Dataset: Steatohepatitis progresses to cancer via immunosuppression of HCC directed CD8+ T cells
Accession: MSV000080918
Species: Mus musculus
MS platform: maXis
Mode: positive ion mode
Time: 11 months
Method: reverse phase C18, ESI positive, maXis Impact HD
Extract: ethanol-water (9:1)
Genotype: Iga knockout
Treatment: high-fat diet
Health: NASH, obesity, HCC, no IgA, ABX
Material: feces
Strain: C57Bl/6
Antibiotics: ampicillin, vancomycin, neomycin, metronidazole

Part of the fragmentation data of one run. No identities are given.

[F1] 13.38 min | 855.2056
BIG PEAKS, over 50%: 855.206
SMALL PEAKS, up to 15%: 224.063	225.072	227.034	283.051	285.009	286.005	299.068	301.062	355.076	356.068	357.063	358.081	371.097	372.102	373.090	430.086	431.079	445.119	504.098	505.110	534.610	803.233	817.572	827.437	851.257	852.261	853.249

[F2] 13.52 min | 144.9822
BIG PEAKS, over 50%: 144.982
MID-SIZE PEAKS, 15 to 50%: 121.965	131.962
SMALL PEAKS, up to 15%: 104.043	122.970	123.969	128.113	133.965

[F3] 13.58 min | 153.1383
BIG PEAKS, over 50%: 153.138
MID-SIZE PEAKS, 15 to 50%: 152.082	153.065
SMALL PEAKS, up to 15%: 152.058	152.119

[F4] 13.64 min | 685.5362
BIG PEAKS, over 50%: 685.537
MID-SIZE PEAKS, 15 to 50%: 683.537
SMALL PEAKS, up to 15%: 99.081	101.071	211.000	226.039	263.161	263.210	331.247	346.227	367.279	374.143	380.274	466.331	483.341	532.391	542.354	555.696	586.432	598.532	614.731	631.460	664.629	682.510	683.371	683.430	683.640

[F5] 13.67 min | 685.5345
BIG PEAKS, over 50%: 685.536
MID-SIZE PEAKS, 15 to 50%: 101.070	683.535
SMALL PEAKS, up to 15%: 123.069	195.063	196.022	236.123	247.162	263.158	324.243	364.169	379.261	433.088	445.380	446.375	449.970	545.400	550.462	571.039	585.446	618.998	637.721	663.107	677.935	681.916	682.482	683.432	683.952

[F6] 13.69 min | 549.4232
BIG PEAKS, over 50%: 330.253	331.259	549.425
MID-SIZE PEAKS, 15 to 50%: 242.161	329.240	493.357	494.363
SMALL PEAKS, up to 15%: 123.044	142.940	161.135	195.180	218.921	234.106	243.165	244.170	247.092	261.173	329.155	329.198	329.979	332.261	346.131	492.356	495.384	515.524	546.373	546.448	547.377

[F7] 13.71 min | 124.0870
BIG PEAKS, over 50%: 124.087
SMALL PEAKS, up to 15%: 83.062

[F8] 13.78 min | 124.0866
BIG PEAKS, over 50%: 124.087
SMALL PEAKS, up to 15%: 122.970	123.058	123.091	123.849	123.955	124.036

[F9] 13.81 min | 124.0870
BIG PEAKS, over 50%: 124.087
SMALL PEAKS, up to 15%: 83.060

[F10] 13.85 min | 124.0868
BIG PEAKS, over 50%: 124.087
SMALL PEAKS, up to 15%: 122.969	123.059	123.093	123.967	124.062

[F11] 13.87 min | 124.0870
BIG PEAKS, over 50%: 124.087
SMALL PEAKS, up to 15%: 107.060

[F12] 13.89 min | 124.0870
BIG PEAKS, over 50%: 124.086
SMALL PEAKS, up to 15%: 83.047
